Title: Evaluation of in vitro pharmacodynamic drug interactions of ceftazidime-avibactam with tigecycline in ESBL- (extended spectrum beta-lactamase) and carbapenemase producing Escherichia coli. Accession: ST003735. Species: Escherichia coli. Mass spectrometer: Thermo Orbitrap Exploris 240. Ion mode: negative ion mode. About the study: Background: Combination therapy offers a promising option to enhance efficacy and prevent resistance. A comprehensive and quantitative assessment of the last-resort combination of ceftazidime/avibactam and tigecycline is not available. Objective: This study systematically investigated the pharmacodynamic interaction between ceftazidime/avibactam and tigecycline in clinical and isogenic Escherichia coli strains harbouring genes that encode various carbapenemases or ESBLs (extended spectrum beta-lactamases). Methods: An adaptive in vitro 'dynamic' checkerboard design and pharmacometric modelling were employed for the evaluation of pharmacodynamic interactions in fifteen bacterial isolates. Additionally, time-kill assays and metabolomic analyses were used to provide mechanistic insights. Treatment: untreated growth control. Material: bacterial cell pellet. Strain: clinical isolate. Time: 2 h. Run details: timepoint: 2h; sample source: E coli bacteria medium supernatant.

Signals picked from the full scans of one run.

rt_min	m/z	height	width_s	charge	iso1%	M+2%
14.48	141.0170	1.9e6	9	-	-	-
14.52	61.0182	2.0e6	3	-	-	-
14.53	141.0170	1.9e6	14	-	-	-
14.54	444.0564	1.3e5	23	-	-	-
14.55	78.9591	6.9e5	4	-	-	-
14.57	305.0689	4.3e5	7	2	24	-
14.57	611.1443	3.4e5	7	1	22	8
14.57	783.2187	8.8e4	6	2	49	-
14.58	61.0181	2.0e6	7	-	-	-
14.59	166.9752	1.9e6	5	1	3	1
14.59	78.9591	1.2e6	4	-	-	-
14.59	191.0199	8.3e5	5	1	7	-
14.59	205.0355	4.4e5	6	1	7	-
14.59	244.9525	4.2e5	4	1	3	-
14.59	195.9060	3.7e5	9	1	9	-
14.59	272.8833	3.2e5	14	-	-	-
14.59	322.9299	2.2e5	4	1	8	-
14.59	226.9420	1.7e5	4	-	-	-
14.59	192.9115	1.5e5	8	-	-	-
14.59	266.9005	1.1e5	3	-	-	-
14.59	236.9881	1.0e5	5	-	-	-
14.59	175.0250	7.8e4	7	-	-	-
14.59	188.9572	7.5e4	9	-	-	-
14.60	246.0620	1.2e6	6	1	8	-
14.60	228.0515	5.0e5	6	1	9	-
14.60	442.0175	1.8e5	9	1	13	-
14.61	106.0412	9.5e4	3	-	-	-
14.61	304.0611	8.6e4	7	-	-	-
14.64	482.9615	2.8e5	12	1	11	-
14.66	61.0181	2.0e6	11	-	-	-
14.70	233.1216	3.2e5	10	-	-	-
14.70	196.9945	2.2e5	68	-	-	-
14.70	150.1152	1.9e5	9	-	-	-
14.70	325.2262	7.9e4	8	-	-	-
14.70	160.0825	6.5e4	10	-	-	-
14.71	172.9581	5.3e5	10	-	-	-
14.71	325.0838	1.6e5	8	1	10	8
14.71	249.0955	1.0e5	9	-	-	-
14.71	209.0771	1.0e5	9	-	-	-
14.71	61.0206	6.8e4	3	-	-	-
14.72	145.0984	2.8e5	8	1	9	-
14.73	146.9661	7.1e5	10	-	-	-
14.73	83.0251	4.4e5	23	-	-	-
14.74	236.0961	9.5e4	9	-	-	-
14.79	630.6053	7.4e4	6	2	39	-
14.80	141.0170	1.8e6	6	-	-	-
14.81	83.0251	4.4e5	6	-	-	-
14.81	106.0412	1.7e5	3	-	-	-
14.82	65.0146	2.0e5	108	-	-	-
14.82	630.1037	1.3e5	6	1	23	-
14.82	638.9647	1.1e5	6	1	17	-
14.83	579.0270	1.6e6	6	1	16	4
14.83	402.9955	4.2e5	6	1	10	2
14.83	289.0101	2.6e5	6	1	7	-
14.83	601.0090	2.2e5	6	1	19	8
14.83	300.0010	1.1e5	6	2	27	-
14.83	175.0250	8.0e4	6	-	-	-
14.83	60.0180	7.5e4	3	-	-	-
14.83	622.9906	7.3e4	7	-	-	-
14.84	616.9828	1.0e5	6	1	18	-
14.84	113.0246	7.7e4	8	-	-	-
14.85	61.0181	2.0e6	6	-	-	-
14.89	61.0181	1.9e6	2	-	-	-
14.90	61.0182	1.8e6	3	-	-	-
14.90	172.9581	4.9e5	25	-	-	-
14.92	146.9661	7.3e5	11	-	-	-
14.92	156.9910	3.6e5	8	-	-	-
14.93	141.0170	1.8e6	7	-	-	-
14.95	682.6700	8.7e4	7	2	57	-
14.98	83.0251	4.3e5	6	-	-	-
14.99	314.9306	8.3e4	47	-	-	-
15.00	133.0144	1.5e6	4	-	-	-
15.01	355.9784	8.7e4	31	-	-	-
15.02	156.9910	3.7e5	20	-	-	-
15.03	61.0182	2.0e6	5	-	-	-
15.03	179.0383	1.7e5	25	-	-	-
15.04	83.0251	4.3e5	4	-	-	-
15.04	66.1855	8.2e4	4	-	-	-
15.06	763.6963	3.9e5	7	2	60	-
15.06	313.9311	2.9e5	25	-	-	-
15.10	116.9287	4.9e5	50	-	-	-
15.11	141.0170	1.8e6	12	-	-	-
15.12	210.9318	3.1e5	50	-	-	-
15.12	66.2412	1.1e5	4	-	-	-
15.13	194.9060	2.0e6	22	-	-	-
15.13	208.9347	8.0e5	51	-	-	-
15.13	134.8948	4.7e5	15	-	-	-
15.13	66.1855	3.1e5	4	-	-	-
15.15	73.0295	5.1e5	28	-	-	-
15.15	83.0251	4.6e5	5	-	-	-
15.15	136.8918	1.6e5	21	-	-	-
15.15	628.6360	1.1e5	9	2	53	-
15.15	633.6188	7.7e4	6	2	55	-
15.15	356.1720	6.6e4	18	1	31	-
15.16	606.6544	8.2e5	8	2	48	-
15.16	614.6410	4.1e5	9	2	48	-
15.16	165.0195	3.7e5	44	-	-	-
15.16	625.6319	3.1e5	8	2	45	-
15.16	644.6097	8.9e4	7	2	53	-
15.17	191.0199	4.1e5	5	1	7	-
15.17	205.0355	3.9e5	6	1	6	-
15.17	89.0245	3.5e5	36	-	-	-
15.17	66.1855	3.5e5	4	-	-	-
15.17	617.6453	2.7e5	9	2	62	-
15.17	306.0767	1.8e5	9	1	15	-
15.17	636.6228	1.6e5	8	2	56	-
15.17	66.2413	1.4e5	4	-	-	-
15.17	222.9681	7.7e4	12	-	-	-
15.17	236.9880	7.6e4	4	-	-	-
15.18	179.0383	1.6e5	10	1	9	-
15.18	173.0044	7.3e4	49	-	-	-
15.19	61.0181	2.2e6	7	-	-	-
15.20	83.0251	4.6e5	6	-	-	-
15.20	65.0146	1.8e5	9	-	-	-
15.20	209.9343	7.9e4	50	-	-	-
15.22	844.7224	9.1e5	6	2	65	-
15.22	855.7133	1.4e5	6	2	63	-
15.24	763.6962	2.4e5	7	2	70	-
15.25	61.0184	2.0e6	2	-	-	-
15.28	61.0181	2.0e6	4	-	-	-
15.30	83.0251	4.7e5	28	-	-	-
15.30	106.0412	1.5e5	2	-	-	-
15.31	146.9661	4.8e5	15	-	-	-
15.32	141.0170	1.7e6	4	-	-	-
15.35	61.0181	1.9e6	3	-	-	-
15.36	65.0146	2.1e5	62	-	-	-
15.36	106.0412	1.2e5	6	-	-	-
15.37	194.9059	1.2e6	4	-	-	-
15.38	273.8832	7.3e4	34	-	-	-
15.38	346.0271	7.0e4	34	-	-	-
15.39	61.0181	2.0e6	5	-	-	-
15.43	314.9306	8.6e4	31	-	-	-
15.44	61.0181	1.9e6	3	-	-	-
15.44	194.9060	1.4e6	8	-	-	-
15.44	172.9581	4.3e5	11	-	-	-
15.44	860.2198	2.9e5	8	2	59	-
15.45	355.9784	1.1e5	31	-	-	-
15.45	159.8940	9.2e4	4	-	-	-
15.45	161.8942	7.0e4	13	-	-	-
15.46	240.8709	2.1e5	14	-	-	-
15.46	162.8936	1.7e5	11	-	-	-
15.46	237.8713	1.5e5	14	-	-	-
15.46	239.8716	9.3e4	14	-	-	-
15.47	438.5844	3.7e5	11	2	35	-
15.47	160.8929	1.1e5	14	-	-	-
15.47	236.8706	8.7e4	12	-	-	-
15.47	242.8728	8.1e4	13	-	-	-
15.48	141.0170	1.7e6	8	-	-	-
15.48	164.8957	6.9e4	13	-	-	-
15.49	238.8702	1.6e5	13	-	-	-
15.49	156.8950	8.7e4	12	-	-	-
15.49	158.8933	6.8e4	11	-	-	-
15.50	134.8948	2.8e5	11	-	-	-
15.50	234.8723	1.3e5	14	-	-	-
15.51	165.0195	3.2e5	9	-	-	-
15.51	560.1449	2.0e5	7	2	47	-
15.51	60.0180	9.6e4	3	-	-	-
15.54	278.0006	2.4e5	69	1	4	-
15.57	61.0181	1.9e6	6	-	-	-
15.57	194.9060	1.4e6	6	-	-	-
15.57	286.9121	3.0e5	60	-	-	-
15.57	232.9248	2.0e5	35	-	-	-
15.58	172.9581	4.6e5	3	-	-	-
15.61	89.0245	3.7e5	6	-	-	-
15.61	481.9775	1.2e5	12	-	-	-
15.62	432.5589	2.1e5	22	2	33	-
15.63	172.9581	4.9e5	9	-	-	-
15.65	61.0182	2.0e6	3	-	-	-
15.65	141.0171	1.7e6	7	-	-	-
15.65	194.9060	1.4e6	6	-	-	-
15.65	313.9311	2.9e5	32	-	-	-
15.65	829.2256	7.8e4	9	2	105	-
15.67	179.0383	1.6e5	12	-	-	-
15.67	288.9091	1.3e5	34	-	-	-
15.67	123.9022	1.3e5	79	-	-	-
15.67	328.9591	7.8e4	32	-	-	-
15.70	250.9817	3.9e5	63	1	4	38
15.71	247.9901	9.2e4	29	-	-	-
15.73	134.8948	3.2e5	4	-	-	-
15.74	165.0195	3.7e5	10	-	-	-
15.76	165.0196	3.5e5	5	-	-	-
15.76	840.6977	3.0e5	11	2	63	-
15.77	194.9060	1.6e6	10	-	-	-
15.77	83.0251	4.4e5	7	-	-	-
15.77	134.8948	3.7e5	3	-	-	-
15.77	524.6265	1.2e5	6	2	50	-
15.78	89.0245	4.2e5	14	-	-	-
15.78	614.1473	2.5e5	7	3	72	-
15.79	306.0767	3.1e5	9	-	-	-
15.82	61.0181	2.0e6	5	-	-	-
15.82	133.0144	1.9e6	6	-	-	-
15.82	191.0199	1.8e6	4	1	6	1
15.82	668.1649	1.8e6	4	3	68	-
15.82	205.0355	9.4e5	6	1	6	-
15.82	73.0295	4.8e5	40	-	-	-
15.82	184.9858	4.2e5	6	1	4	-
15.82	236.9881	3.5e5	6	1	4	4
15.82	158.9393	1.4e5	17	-	-	-
15.82	235.9917	9.7e4	6	-	-	-
15.82	111.0089	7.3e4	5	-	-	-
15.83	722.1824	1.8e5	6	1	21	-
15.83	356.8823	8.2e4	6	-	-	-
15.84	60.0183	8.6e4	4	-	-	-
15.84	722.8509	7.6e4	6	-	-	-
15.84	603.8158	7.1e4	5	3	89	-
15.85	141.0170	1.6e6	3	-	-	-
15.86	83.0251	4.6e5	19	-	-	-
15.86	123.9022	1.5e5	157	-	-	-
15.86	722.5170	1.3e5	7	1	14	-
15.87	776.2001	7.7e4	9	3	89	-
15.88	61.0181	1.9e6	14	-	-	-
15.88	657.8335	1.2e5	6	-	-	-
15.92	141.0171	1.7e6	4	-	-	-
15.92	134.8948	2.6e5	3	-	-	-
15.92	658.1679	1.3e5	6	-	-	-
15.94	247.9901	9.8e4	29	-	-	-
15.95	194.9060	1.4e6	6	-	-	-
15.96	156.9910	4.0e5	29	-	-	-
15.97	278.0006	2.6e5	64	-	-	-
15.99	194.9060	1.5e6	2	-	-	-
15.99	655.1503	7.5e4	5	3	85	-
16.01	678.4962	8.4e4	5	3	66	-
16.04	728.2276	9.1e4	7	1	33	-
16.06	363.6111	1.0e5	7	2	29	-
16.07	165.0195	4.2e5	12	-	-	-
16.09	320.0477	7.2e4	29	-	-	-
16.14	250.9817	5.5e5	52	-	-	-
16.14	165.0195	4.7e5	14	-	-	-
16.14	89.0245	4.0e5	24	-	-	-
16.14	719.4992	3.5e5	7	3	100	-
16.14	166.9839	2.4e5	75	-	-	-
16.14	121.0296	1.3e5	327	-	-	-
16.15	61.0181	1.9e6	9	-	-	-
16.15	210.9317	3.7e5	133	-	-	-
16.15	134.8948	3.2e5	10	-	-	-
16.15	222.9682	8.6e4	26	-	-	-
16.16	220.9711	1.9e5	31	-	-	-
16.16	665.4815	1.4e5	6	3	66	-
16.16	773.5166	9.9e4	5	3	73	-
16.16	293.0287	7.3e4	23	-	-	-
16.20	208.9347	9.7e5	128	-	-	-
16.20	252.9787	2.2e5	53	-	-	-
16.22	209.9343	9.1e4	131	-	-	-
16.23	286.9120	4.6e5	128	-	-	-
16.23	355.9783	1.2e5	131	-	-	-
16.23	328.9591	9.2e4	120	-	-	-
16.24	61.0182	1.9e6	2	-	-	-
16.24	338.9892	6.5e4	13	-	-	-
16.25	288.9090	1.9e5	125	-	-	-
16.25	75.0088	8.2e4	528	-	-	-
16.28	230.5299	9.4e4	9	2	17	-
16.30	156.9910	3.4e5	21	-	-	-
16.30	96.9697	2.0e5	113	-	-	-
16.31	65.0146	1.8e5	4	-	-	-
16.32	61.0182	1.9e6	3	-	-	-
16.33	134.8949	2.4e5	3	-	-	-
16.33	535.5861	9.5e4	21	2	42	-
16.34	165.0197	2.8e5	6	-	-	-
16.37	116.9287	5.8e5	33	-	-	-
16.37	134.8948	2.9e5	4	-	-	-
16.38	535.0846	2.4e5	21	-	-	-
16.39	61.0182	1.8e6	3	-	-	-
16.39	364.8897	6.8e4	114	-	-	-
16.40	73.0295	4.6e5	26	-	-	-
16.40	65.0146	2.1e5	6	-	-	-
16.42	61.0181	1.9e6	4	-	-	-
16.43	116.9287	5.8e5	6	-	-	-
16.44	287.9116	7.3e4	125	-	-	-
16.49	89.0245	4.1e5	19	-	-	-
16.49	65.0146	1.9e5	7	-	-	-
16.52	61.0182	1.8e6	3	-	-	-
16.54	116.9287	6.0e5	4	-	-	-
16.54	179.0383	1.6e5	75	-	-	-
16.57	116.9286	6.4e5	9	-	-	-
16.57	313.9311	4.0e5	143	-	-	-
16.57	119.0171	2.0e5	24	1	7	-
16.58	155.0019	8.9e5	18	-	-	-
16.58	68.0142	1.3e5	158	-	-	-
16.59	83.0251	4.9e5	22	-	-	-
16.66	83.0251	5.1e5	3	-	-	-
16.66	106.0411	3.0e5	2	-	-	-
16.66	65.0145	2.4e5	4	-	-	-
16.66	68.0142	1.5e5	6	-	-	-
16.68	133.0143	1.1e6	18	-	-	-
16.68	89.0244	3.9e5	6	-	-	-
16.70	61.0181	1.9e6	9	-	-	-
16.72	165.0195	2.5e5	64	-	-	-
16.73	141.0170	1.4e6	16	-	-	-
16.75	350.8609	1.0e5	75	-	-	-
16.76	83.0251	5.5e5	8	-	-	-
16.76	65.0145	2.3e5	6	-	-	-
16.77	155.0019	8.8e5	16	-	-	-
16.83	73.0295	4.6e5	11	-	-	-
16.84	134.8948	2.4e5	39	-	-	-
16.85	273.8832	1.2e5	88	-	-	-
16.86	116.9286	6.7e5	11	-	-	-
16.86	272.8833	5.9e5	110	-	-	-
16.86	237.9531	7.6e4	81	-	-	-
16.87	314.9305	1.4e5	133	-	-	-
16.91	61.0181	1.8e6	3	-	-	-
16.93	155.0018	8.8e5	2	-	-	-
16.97	61.0181	1.9e6	3	-	-	-
16.98	133.0143	9.2e5	24	-	-	-
16.98	155.0019	9.0e5	16	-	-	-
16.98	116.9286	6.8e5	8	-	-	-
17.00	141.0170	1.5e6	4	-	-	-
17.00	146.9661	2.9e5	62	-	-	-
17.01	83.0251	5.3e5	4	-	-	-
17.01	65.0145	2.3e5	13	-	-	-
17.02	61.0181	1.9e6	9	-	-	-
17.03	391.9088	9.0e4	121	-	-	-
17.07	141.0170	1.3e6	3	-	-	-
17.09	194.9059	2.1e6	5	-	-	-
17.12	61.0181	1.9e6	3	-	-	-
17.12	89.0244	3.8e5	33	-	-	-
17.14	65.0145	2.3e5	8	-	-	-
17.14	166.9839	2.3e5	63	-	-	-
17.15	119.0171	2.1e5	73	-	-	-
17.18	116.9286	5.2e5	25	-	-	-
17.20	83.0251	5.4e5	8	-	-	-
17.20	106.0412	2.4e5	4	1	3	-
17.25	179.0383	1.6e5	15	-	-	-
17.26	65.0146	2.1e5	5	-	-	-
17.26	91.0302	1.1e5	148	-	-	-
17.29	141.0170	1.4e6	8	-	-	-
17.29	83.0251	4.9e5	14	-	-	-
17.31	61.0181	1.9e6	8	-	-	-
17.31	65.0146	2.1e5	9	-	-	-
17.36	61.0182	1.9e6	3	-	-	-
17.36	179.0383	1.6e5	5	-	-	-
17.41	134.8948	1.4e5	30	-	-	-
17.41	61.9890	1.1e5	4	-	-	-
17.43	65.0146	2.0e5	3	-	-	-
17.45	61.0181	1.8e6	5	-	-	-
17.46	141.0171	1.4e6	16	-	-	-
17.46	65.0146	2.0e5	9	1	5	-
17.47	194.9060	1.7e6	14	-	-	-
17.47	232.9248	3.0e5	134	-	-	-
17.48	61.0181	1.9e6	9	-	-	-
17.49	156.9910	3.1e5	36	-	-	-
17.50	133.0144	7.6e5	34	-	-	-
17.51	166.9839	2.3e5	59	-	-	-
17.54	202.0264	8.3e4	61	-	-	-
17.55	83.0251	4.5e5	5	-	-	-
17.57	172.9580	9.6e5	106	-	-	-
17.59	89.0245	4.0e5	44	-	-	-
17.60	61.0181	1.9e6	3	-	-	-
17.63	141.0170	1.4e6	4	-	-	-
17.63	116.9286	4.3e5	5	-	-	-
17.64	61.0181	1.9e6	3	-	-	-
17.66	156.9910	2.8e5	5	-	-	-
17.66	173.9577	1.0e5	97	-	-	-
17.68	141.0170	1.4e6	3	-	-	-
17.68	65.0146	2.2e5	11	-	-	-
17.68	61.0206	6.5e4	5	-	-	-
17.71	227.0050	6.7e4	137	-	-	-
17.74	141.0170	1.4e6	25	-	-	-
17.74	83.0251	4.9e5	7	-	-	-
17.74	116.9286	4.3e5	18	-	-	-
17.75	61.0181	1.9e6	8	-	-	-
17.77	61.0181	1.8e6	3	-	-	-
17.79	173.9577	8.8e4	25	-	-	-
17.84	156.9910	2.9e5	6	-	-	-
17.85	65.0145	2.3e5	3	-	-	-
17.88	61.0181	1.9e6	2	-	-	-
17.90	61.0181	1.9e6	3	-	-	-
17.91	61.0181	1.9e6	4	-	-	-
17.92	83.0251	5.1e5	10	-	-	-
17.92	65.0145	2.8e5	4	-	-	-
17.92	106.0411	2.6e5	6	1	4	-
17.93	91.0302	1.1e5	28	-	-	-
17.96	61.0181	2.0e6	6	-	-	-
17.98	116.9726	8.1e4	158	-	-	-
18.00	134.8947	1.7e5	20	-	-	-
18.01	146.9661	4.6e5	26	-	-	-
18.02	61.0181	1.9e6	3	-	-	-
18.02	65.0145	2.7e5	3	-	-	-
18.05	106.0411	3.9e5	4	-	-	-
18.06	83.0251	5.5e5	11	-	-	-
18.07	146.9661	4.5e5	15	-	-	-
18.09	116.9286	4.8e5	9	-	-	-
18.10	61.0181	1.9e6	3	-	-	-
18.13	65.0145	3.6e5	8	-	-	-
18.14	106.0411	3.7e5	4	-	-	-
18.17	61.0181	2.0e6	6	-	-	-
18.17	83.0251	4.8e5	2	-	-	-
18.20	73.0295	5.3e5	79	-	-	-
18.20	235.9537	2.4e5	155	-	-	-
18.21	83.0251	5.5e5	4	-	-	-
18.21	106.0411	4.4e5	6	-	-	-
18.21	167.8368	1.6e5	7	-	-	-
18.22	194.9059	2.1e6	33	1	0	-
18.24	61.0182	1.9e6	3	-	-	-
18.25	141.0170	8.9e5	11	-	-	-
18.25	172.9580	5.3e5	10	-	-	-
18.26	155.0019	9.5e5	37	-	-	-
18.28	61.0181	2.0e6	2	-	-	-
18.28	167.8368	2.3e5	4	-	-	-
18.30	171.8320	8.9e4	9	-	-	-
18.31	60.0180	9.5e4	4	-	-	-
